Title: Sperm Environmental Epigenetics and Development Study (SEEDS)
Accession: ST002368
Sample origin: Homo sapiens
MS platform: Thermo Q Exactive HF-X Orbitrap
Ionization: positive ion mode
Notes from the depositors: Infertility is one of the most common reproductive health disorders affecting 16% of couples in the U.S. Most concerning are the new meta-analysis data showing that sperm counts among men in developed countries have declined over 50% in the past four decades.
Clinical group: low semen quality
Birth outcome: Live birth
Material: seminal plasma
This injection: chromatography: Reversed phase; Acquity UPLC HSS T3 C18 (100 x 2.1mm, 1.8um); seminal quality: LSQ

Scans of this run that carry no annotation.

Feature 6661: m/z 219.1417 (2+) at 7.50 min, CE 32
132.0790 50
147.0837 28
153.0844 73
159.0845 20
187.0014 41
190.9946 14
201.1305 47
205.0124 100
210.1365 60
219.1417 25

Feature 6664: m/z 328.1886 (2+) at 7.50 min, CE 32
119.0490 18
123.0441 30
147.0441 20
165.0551 26
282.1834 55
282.6849 17
305.1859 96
305.6869 31
328.1886 100
336.2529 26

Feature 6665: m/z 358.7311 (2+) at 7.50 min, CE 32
74.0601 17
86.0965 39
129.1023 16
130.0865 12
147.1129 24
187.1442 100
215.1392 33
243.1335 15
260.1969 16
502.3246 29

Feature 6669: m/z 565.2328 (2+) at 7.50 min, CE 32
86.0965 13
110.0714 38
120.0804 12
254.1245 12
411.1673 27
450.7021 14
534.2283 11
556.2263 28
556.7274 25
565.2275 100

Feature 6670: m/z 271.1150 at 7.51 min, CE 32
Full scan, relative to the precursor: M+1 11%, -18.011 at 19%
84.9599 5
86.0509 3
123.0425 3
197.0782 5
200.9139 7
228.9117 5
256.9053 9
257.9023 4
271.1132 100

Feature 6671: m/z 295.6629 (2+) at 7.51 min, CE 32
84.0442 47
110.0721 97
156.0764 90
236.8785 54
248.1161 44
249.0984 100
250.8953 56
261.1876 48
267.1090 86
281.9111 73

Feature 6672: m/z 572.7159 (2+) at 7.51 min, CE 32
84.0444 40
84.0808 27
86.0964 55
110.0714 100
120.0810 49
129.1024 30
187.1438 29
499.6852 39
551.1980 29
564.2130 32

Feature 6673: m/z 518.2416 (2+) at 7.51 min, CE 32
84.0445 52
84.0808 42
86.0966 31
110.0713 85
120.0810 100
129.1022 57
188.0713 34
201.1232 28
603.3248 38
732.3619 50

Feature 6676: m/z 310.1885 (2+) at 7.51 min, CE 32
84.0448 12
85.0286 15
110.0715 42
130.0498 17
153.0410 14
156.0770 20
204.6361 26
278.1629 18
287.1680 100
287.6694 39

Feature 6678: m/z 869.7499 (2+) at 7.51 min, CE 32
201.1228 3
816.7752 9
817.1121 2
825.4357 3
858.3954 6
869.7409 100
1715.4736 6
1716.4624 17
1717.4769 13
1718.4963 5

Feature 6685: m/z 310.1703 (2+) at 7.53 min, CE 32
84.0446 11
85.0285 15
110.0714 31
130.0500 14
156.0771 11
204.6363 27
278.1636 14
287.1678 99
287.6693 31
310.1702 100

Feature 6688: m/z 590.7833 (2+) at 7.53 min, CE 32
86.0965 62
110.0714 100
129.1025 35
156.0770 42
212.1404 52
240.1360 40
568.7885 98
569.2901 49
681.9858 46
897.4443 40

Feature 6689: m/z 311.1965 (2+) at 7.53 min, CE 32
110.0714 29
256.1853 32
265.1918 25
279.1888 28
279.6879 12
287.6692 50
288.1936 65
288.6952 21
302.1905 16
311.1979 100

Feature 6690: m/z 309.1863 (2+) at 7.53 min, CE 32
84.0810 27
110.0709 35
111.0804 25
131.0854 24
153.0407 100
255.1739 24
273.1845 77
287.1683 55
291.1956 60
465.3290 21

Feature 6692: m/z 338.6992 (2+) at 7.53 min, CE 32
84.0805 27
110.0709 39
255.1773 34
278.1829 51
287.1878 78
287.6890 31
301.1835 31
310.1888 99
315.6964 27
338.6978 100

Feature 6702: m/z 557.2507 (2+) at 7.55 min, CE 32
84.0445 85
84.0808 31
86.0965 70
110.0715 100
129.1023 31
141.0658 33
159.0759 38
201.1236 38
557.2468 35
741.3920 43

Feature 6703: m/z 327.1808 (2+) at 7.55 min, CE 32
107.0854 20
131.0860 18
145.1016 26
171.1196 18
233.1534 28
237.1640 19
255.1746 38
273.1845 100
291.1956 51
309.2062 18

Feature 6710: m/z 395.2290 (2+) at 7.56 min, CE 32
84.0809 100
88.0391 93
110.0712 67
129.1019 75
156.0775 59
279.1815 71
334.1949 64
377.7145 48
386.7133 85
547.3116 58

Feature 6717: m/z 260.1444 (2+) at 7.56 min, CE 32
168.9254 38
183.9117 51
185.9281 60
203.9394 55
213.0984 33
213.9222 21
213.9613 100
227.9365 59
231.9726 60
251.7055 22

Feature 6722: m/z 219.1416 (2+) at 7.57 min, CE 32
132.0790 68
147.0841 41
153.0842 100
153.5856 15
159.0832 19
160.0919 12
201.1312 55
210.1364 69
210.6382 16
219.1419 28

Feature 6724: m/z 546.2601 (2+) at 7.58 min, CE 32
84.0445 58
84.0806 37
86.0966 81
101.0710 22
110.0715 99
120.0813 100
129.1032 47
267.1347 21
399.2007 34
546.2620 49

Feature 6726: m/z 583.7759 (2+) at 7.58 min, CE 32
110.0715 45
156.0771 35
212.1397 52
240.1346 29
532.2697 17
561.7807 100
562.2833 49
669.3333 27
784.3593 22
883.4279 31

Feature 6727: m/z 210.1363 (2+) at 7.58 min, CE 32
114.1027 16
126.0794 16
132.0791 81
147.0843 55
153.0841 100
159.0813 22
160.0934 25
173.1005 19
201.1310 51
210.1349 65

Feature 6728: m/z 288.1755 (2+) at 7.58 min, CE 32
84.0811 5
110.0717 15
233.1657 6
242.1698 50
242.6713 14
256.1659 6
265.1729 100
265.6743 33
279.6613 6
288.1749 71

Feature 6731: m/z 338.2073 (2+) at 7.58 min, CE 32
84.0809 100
110.0714 15
156.0769 19
213.0979 10
320.6892 43
321.1897 16
329.2023 19
329.6976 21
338.2123 22
529.3024 26

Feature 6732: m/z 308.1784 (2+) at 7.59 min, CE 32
84.0806 18
110.0711 18
153.0411 100
191.1488 13
200.1543 62
200.6557 12
209.1590 10
276.6646 11
304.1500 13
463.3155 33

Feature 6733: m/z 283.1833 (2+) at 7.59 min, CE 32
84.0446 54
84.0809 18
89.0598 10
130.0503 100
268.9854 10
285.0064 36
301.0605 32
308.2213 20
391.2961 66
392.3003 16

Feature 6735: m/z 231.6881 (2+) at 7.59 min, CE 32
83.0857 33
85.0287 50
112.1125 29
143.0706 33
173.1306 100
183.9124 83
199.9426 25
201.9230 28
217.0344 45
217.9523 38

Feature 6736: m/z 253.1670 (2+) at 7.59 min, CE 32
81.0699 100
84.0806 23
99.0805 53
186.1208 22
226.1518 18
235.1581 16
238.9428 19
244.1605 19
389.2420 79
390.2458 13

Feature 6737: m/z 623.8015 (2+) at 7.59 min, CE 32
86.0965 100
101.0711 44
110.0716 56
120.0810 60
129.1025 51
136.0759 63
182.0818 45
203.1028 37
292.1300 56
293.1129 41

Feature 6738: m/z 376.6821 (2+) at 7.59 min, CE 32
72.0809 39
86.0971 37
87.0552 28
110.0719 72
156.0775 93
161.1194 26
206.1171 77
281.8741 30
306.2095 100
360.2525 70

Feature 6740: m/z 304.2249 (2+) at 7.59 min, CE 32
60.0811 10
85.0285 100
103.0392 6
125.0963 9
144.1015 6
145.0497 18
227.1270 7
245.1383 10

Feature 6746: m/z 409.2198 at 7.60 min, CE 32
84.0789 21
86.0943 5
148.0761 11
244.1702 7
262.1803 35
263.1642 18
280.1909 16
346.2376 16
364.2482 100
391.2588 7

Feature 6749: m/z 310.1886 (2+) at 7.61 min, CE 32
110.0715 19
255.1780 33
255.6765 13
264.1837 19
278.1807 38
278.6791 17
287.1862 75
287.6879 23
301.1830 16
310.1891 100

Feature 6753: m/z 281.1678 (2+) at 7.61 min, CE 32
152.0582 9
208.8821 7
235.1625 18
241.1644 10
248.9694 7
249.1577 17
258.1658 55
258.6671 15
283.0310 14
299.0617 100

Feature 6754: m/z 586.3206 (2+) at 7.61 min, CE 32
84.0448 21
84.0809 35
86.0966 30
110.0717 45
129.1025 100
159.0768 48
187.0715 55
244.0862 20
261.1557 61
886.5006 22

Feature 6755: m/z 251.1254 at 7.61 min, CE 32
98.9844 10
112.1130 9
188.9695 41
192.9629 9
193.0845 27
206.9805 66
218.9804 37
220.9942 10
236.9922 48
251.1288 100

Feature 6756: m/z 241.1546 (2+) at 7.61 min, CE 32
183.9126 100
201.9230 32
202.1397 26
209.1496 24
210.1543 33
227.0182 41
227.9375 31
229.0004 43
232.1491 54
241.1585 48

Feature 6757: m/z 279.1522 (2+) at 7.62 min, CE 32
60.0447 28
106.0505 20
110.0714 19
149.0238 100
208.8827 20
232.9279 11
261.1465 16
264.8775 12
270.1482 57
270.6526 11

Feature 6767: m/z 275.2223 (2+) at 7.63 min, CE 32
110.0719 13
163.0402 11
178.1296 11
220.1578 14
229.1621 33
252.1652 100
252.6667 30
260.9021 11
266.7105 25
275.2255 12

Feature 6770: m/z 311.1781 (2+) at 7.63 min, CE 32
84.0446 17
85.0284 14
110.0715 20
130.0500 14
233.1650 16
247.1626 31
256.1715 16
288.1765 83
288.6782 28
311.1805 100

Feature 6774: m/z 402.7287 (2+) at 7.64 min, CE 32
72.0805 24
84.0438 27
84.0808 34
102.0550 23
110.0717 20
195.0879 19
332.2217 46
386.2639 21
393.7215 35
402.7271 100

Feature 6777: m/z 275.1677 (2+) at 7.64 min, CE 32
110.0716 16
163.0391 9
178.1273 9
220.1571 12
229.1617 30
252.1652 100
252.6664 25
260.9021 10
266.7082 12
275.1685 46

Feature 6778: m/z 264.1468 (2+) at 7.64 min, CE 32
68.8047 46
95.8046 47
255.1391 100

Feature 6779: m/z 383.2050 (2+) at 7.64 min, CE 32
175.1193 100
225.0917 32
243.1039 66
304.1589 23
311.0855 30
365.1943 31
374.1999 60
374.7036 20
383.2085 67
459.2207 48

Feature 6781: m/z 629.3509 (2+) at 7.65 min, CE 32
101.0709 10
110.0715 100
120.0809 29
129.1025 27
130.0500 9
136.0754 23
147.0768 12
201.1232 8
251.1519 6
749.7036 6

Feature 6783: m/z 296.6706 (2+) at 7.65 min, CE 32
265.0220 6
267.0017 5
274.1772 4
281.0518 22
283.0309 19
299.0618 100

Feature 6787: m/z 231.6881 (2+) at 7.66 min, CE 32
85.0286 91
112.1130 40
143.0714 45
173.0821 34
173.1313 79
183.9128 100
199.0232 40
199.9448 32
217.0316 60
217.9551 41

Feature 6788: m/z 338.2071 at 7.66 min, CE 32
84.0807 88
110.0710 100
112.1121 33
216.1070 31
219.8681 43
258.1078 28

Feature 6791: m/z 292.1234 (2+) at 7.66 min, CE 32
86.0965 100
225.0170 11
234.6098 49
235.1126 9
243.0285 11
284.0919 8
292.1198 73
355.1304 14
381.1101 8
470.1552 38

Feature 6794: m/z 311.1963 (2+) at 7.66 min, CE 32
110.0714 23
247.1702 14
256.1857 35
256.6848 14
265.1903 21
279.1882 30
288.1911 76
288.6927 24
302.1908 17
311.1943 100

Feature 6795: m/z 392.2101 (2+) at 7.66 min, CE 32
70.0654 46
84.0446 46
120.0812 65
136.0761 45
149.0237 96
150.0272 56
175.1197 100
243.1053 56
383.2110 89
459.2272 62

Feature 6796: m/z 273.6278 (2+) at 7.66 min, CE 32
110.0710 27
156.0770 61
201.5701 23
202.9118 56
220.8829 33
234.5939 26
255.6168 33
258.8994 100
259.9028 24
264.6646 26

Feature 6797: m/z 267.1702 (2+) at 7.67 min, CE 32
81.0699 100
99.0806 79
114.1027 55
187.1361 32
200.1209 17
209.1290 31
258.1655 12
260.1658 16
314.2120 39
373.2598 47

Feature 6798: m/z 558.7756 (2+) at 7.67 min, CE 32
86.0965 18
110.0716 26
120.0813 100
267.1352 23
320.6451 17
369.1701 32
411.7149 22
640.2784 70
641.2825 16
850.4211 29

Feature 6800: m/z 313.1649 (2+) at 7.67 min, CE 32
91.0543 23
110.0714 7
136.0753 7
149.0243 13
156.0769 11
281.0497 21
283.0306 11
299.0616 100
313.1636 11
319.1419 7

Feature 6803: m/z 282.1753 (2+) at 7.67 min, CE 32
110.0709 18
227.1679 24
235.6648 15
236.1704 45
253.8816 22
258.6669 19
259.1724 100
259.6731 20
285.0098 11
300.0602 37

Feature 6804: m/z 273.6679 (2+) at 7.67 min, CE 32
156.0765 37
202.9132 55
218.8696 26
220.8847 26
234.5951 22
255.6171 18
258.9007 100
259.9047 21
264.6638 19
273.6667 54

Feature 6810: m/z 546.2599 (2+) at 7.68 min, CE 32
120.0813 100
186.0880 20
201.1237 50
202.1267 26
267.1341 26
344.1647 26
399.1987 41
415.2010 27
615.2491 36
825.3881 36

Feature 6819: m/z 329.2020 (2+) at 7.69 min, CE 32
98.9843 7
110.0714 100
156.0768 38
306.2001 10
329.2044 83
334.2424 8
474.3298 17
502.3277 28
503.3343 6
520.3408 8

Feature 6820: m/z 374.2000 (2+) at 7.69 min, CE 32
70.0644 11
81.0691 4
110.0701 4
112.0852 5
175.1179 6
268.1298 6
304.1633 4
358.1668 5
365.1910 6
374.1954 100

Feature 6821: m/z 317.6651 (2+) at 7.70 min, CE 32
84.0809 16
137.0454 100
276.6552 38
277.1562 12
285.6603 34
294.6695 13
299.2028 21
299.6561 36
308.6603 15
309.1634 12

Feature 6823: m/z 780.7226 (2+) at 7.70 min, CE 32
110.0715 100
120.0810 20
129.1026 43
136.0756 11
209.1396 9
237.1255 13
735.3800 8
776.3942 11
776.6416 10
887.3794 8

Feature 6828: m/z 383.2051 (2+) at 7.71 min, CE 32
72.0812 20
86.0964 27
86.5697 17
94.0252 19
110.0718 36
114.2092 18
302.7516 21
307.5128 17
374.7057 23
383.1999 100

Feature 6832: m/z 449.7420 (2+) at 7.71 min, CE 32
74.0601 41
84.0442 20
140.0707 32
168.0669 17
203.1031 90
231.0980 53
440.7357 17
449.7417 17
668.3879 100
669.3922 22

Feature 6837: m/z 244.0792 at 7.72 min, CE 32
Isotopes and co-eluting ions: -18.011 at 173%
141.1655 4
181.9161 15
185.9085 11
200.0126 8
211.9649 7
218.8692 5
226.0681 11
229.9312 7
244.0778 100

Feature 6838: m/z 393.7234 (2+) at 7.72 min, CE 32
110.0714 65
122.0716 22
151.0994 36
167.0939 28
178.0603 23
195.0872 30
278.1757 100
365.2140 32
393.7246 88
592.3653 39

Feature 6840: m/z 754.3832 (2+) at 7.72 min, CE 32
106.0499 25
110.0714 100
129.1023 49
175.0723 18
193.0817 31
444.2877 36
754.3840 37
941.4528 17
1019.4954 24
1020.0034 20

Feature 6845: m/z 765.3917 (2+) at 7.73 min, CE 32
110.0714 100
120.0808 44
129.1023 42
136.0754 26
195.0860 17
245.0760 13
379.2015 17
761.1286 21
761.3845 14
979.4973 13

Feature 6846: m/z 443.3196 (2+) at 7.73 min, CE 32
72.0810 100
81.0696 29
84.0806 41
110.0714 44
112.1118 37
250.1780 25
425.7916 25
433.8050 32
434.3086 77
434.8102 48

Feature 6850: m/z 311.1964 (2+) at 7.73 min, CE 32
84.0808 30
110.0710 43
112.1111 30
176.9865 29
206.8693 32
208.8826 46
218.8682 34
236.8745 28
288.1903 59
296.9139 100

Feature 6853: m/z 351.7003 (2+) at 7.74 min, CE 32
72.0809 100
84.0449 33
110.0716 39
118.0858 67
130.0661 35
159.0920 58
268.1429 27
269.1275 29
270.1584 61
286.1530 33

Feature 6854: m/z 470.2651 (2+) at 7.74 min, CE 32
86.0967 7
110.0715 20
201.1241 12
204.1386 18
212.1187 19
214.1332 8
226.1333 16
299.1988 10
426.2753 100
470.2652 85

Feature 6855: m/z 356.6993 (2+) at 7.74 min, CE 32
123.0438 24
165.0549 22
282.1846 34
305.1858 100
305.6881 37
328.1882 98
328.6900 40
333.6972 22
347.6951 21
356.7008 64

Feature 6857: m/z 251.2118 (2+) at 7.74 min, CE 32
58.0654 26
112.1125 31
188.9700 38
206.9807 59
218.9796 39
236.9917 43
242.6990 100
243.1999 30
251.2127 47
373.2868 25

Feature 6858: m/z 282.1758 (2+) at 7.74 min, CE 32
84.0444 55
84.0812 19
130.0504 100
253.8811 40
285.0085 13
300.0615 54
302.8076 13
306.2067 17
389.2809 67
390.2841 19

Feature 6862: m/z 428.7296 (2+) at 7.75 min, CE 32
70.0651 19
72.0807 100
187.1084 18
212.1406 61
240.1351 21
274.1863 19
398.6982 20
403.2312 61
518.2562 24
617.3218 33

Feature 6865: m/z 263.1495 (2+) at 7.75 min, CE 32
84.9598 36
116.0705 37
120.0811 27
174.9009 51
190.8727 26
192.9095 26
208.8850 37
248.9018 62
248.9673 48
254.1439 100

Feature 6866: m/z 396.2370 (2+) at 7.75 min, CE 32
84.0808 42
87.0553 22
88.0391 44
110.0719 21
129.1030 34
280.1906 100
334.6967 31
378.2637 25
386.7270 21
387.2155 29

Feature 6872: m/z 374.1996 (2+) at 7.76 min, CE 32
70.0655 10
81.0703 4
84.0810 5
110.0723 5
112.0879 4
175.1197 5
233.4754 4
268.1288 4
365.2012 5
374.1961 100

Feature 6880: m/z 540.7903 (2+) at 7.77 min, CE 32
84.0443 20
84.0808 27
110.0715 50
129.1023 29
130.0501 21
136.0757 21
147.0765 25
444.2875 15
532.2762 15
540.7904 100

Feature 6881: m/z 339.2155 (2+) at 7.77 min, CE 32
84.0808 100
110.0715 13
129.1025 7
156.0775 10
321.7015 7
330.2095 32
330.7039 37
331.2054 7
531.3184 34
532.3260 6

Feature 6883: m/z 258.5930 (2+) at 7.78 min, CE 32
84.0807 63
84.9597 65
104.1066 53
183.9121 55
212.9461 77
218.8682 100
235.5920 54
243.9340 72
244.9292 70
258.5912 74

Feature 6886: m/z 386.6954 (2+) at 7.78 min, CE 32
84.0444 44
86.0965 38
101.0712 11
110.0715 100
132.1022 25
156.0770 55
197.1282 22
298.1402 12
363.2233 14
377.7096 25

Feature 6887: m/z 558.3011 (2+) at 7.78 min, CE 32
84.0442 19
86.0965 38
87.0551 16
101.0711 18
110.0715 49
133.0608 100
185.1648 16
187.0708 33
204.0980 50
813.4239 12

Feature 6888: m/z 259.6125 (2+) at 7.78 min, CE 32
84.0805 46
168.9255 59
183.9118 52
185.9270 78
203.9374 72
212.9462 43
213.9600 100
218.8681 49
227.9336 59
231.9701 57

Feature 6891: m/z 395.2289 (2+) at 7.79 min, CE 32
84.0447 43
84.0810 78
87.0549 45
88.0392 88
110.0717 95
129.1033 59
156.0773 42
317.2099 58
386.2276 43
386.7193 100

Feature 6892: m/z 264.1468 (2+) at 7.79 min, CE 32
81.0700 19
110.0719 39
156.0777 33
213.1029 17
227.4531 15
232.1405 32
246.1395 33
254.6503 20
255.1405 100
255.6405 28

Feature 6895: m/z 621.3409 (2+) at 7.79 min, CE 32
102.0550 7
129.1024 73
130.0501 8
147.0766 11
186.1237 12
234.1085 11
240.1343 14
548.2742 7
595.3445 8
621.3408 100

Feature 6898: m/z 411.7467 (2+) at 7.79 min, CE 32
74.0603 98
84.0444 63
86.0964 51
203.1023 88
231.0986 38
295.1703 37
393.2435 29
411.7479 39
592.3990 100
721.4359 31

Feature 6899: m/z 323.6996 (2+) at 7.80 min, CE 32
70.0654 12
110.0715 13
156.0774 12
175.1194 18
208.8851 10
308.9350 10
312.1769 16
314.6949 100
315.1965 29
323.7011 26

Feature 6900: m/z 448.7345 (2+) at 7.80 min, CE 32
74.0601 49
84.0444 19
140.0705 30
168.0650 18
203.1030 86
231.0976 41
439.7322 20
448.7338 20
666.3729 100
667.3671 25

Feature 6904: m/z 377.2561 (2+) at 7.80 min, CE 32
81.0702 100
84.0818 43
99.0809 47
110.0722 37
191.2997 39
216.0895 54
216.2967 48
305.2227 69
403.2989 81
663.8239 36

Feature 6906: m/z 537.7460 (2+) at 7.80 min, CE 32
84.0440 15
84.0805 15
86.0961 15
110.0713 31
120.0647 17
120.0814 100
267.1342 27
390.6837 30
598.2262 23
808.3594 25

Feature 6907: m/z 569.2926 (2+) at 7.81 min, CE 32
84.0444 32
84.0813 39
86.0965 80
101.0709 17
110.0715 91
129.1023 34
130.0505 18
185.1640 19
201.1235 100
739.4274 17

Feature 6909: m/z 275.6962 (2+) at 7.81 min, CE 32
85.0286 100
86.0319 38
87.0551 14
214.6491 47
216.1312 29
218.1358 14
223.6538 34
246.6567 42
258.1778 19
437.2996 20

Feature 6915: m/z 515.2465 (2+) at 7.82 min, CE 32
72.0809 100
212.1406 22
239.1021 15
239.1517 15
240.1351 15
256.1288 44
284.1241 20
532.2731 62
647.3003 53
746.3691 55

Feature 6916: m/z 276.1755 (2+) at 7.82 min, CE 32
87.0553 35
214.6493 100
215.1512 24
218.1360 34
223.6547 51
237.6524 43
246.6567 41
258.1761 18
391.2941 20
437.3019 32

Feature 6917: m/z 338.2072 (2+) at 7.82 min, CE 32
84.0809 100
110.0717 16
156.0772 24
213.0982 16
320.6895 60
321.1900 19
329.2035 29
329.6983 24
338.2102 23
529.3026 26

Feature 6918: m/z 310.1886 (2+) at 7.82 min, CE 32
110.0714 23
255.1785 28
255.6764 10
264.1838 14
278.1805 42
278.6791 19
287.1861 80
287.6876 25
301.1832 18
310.1893 100
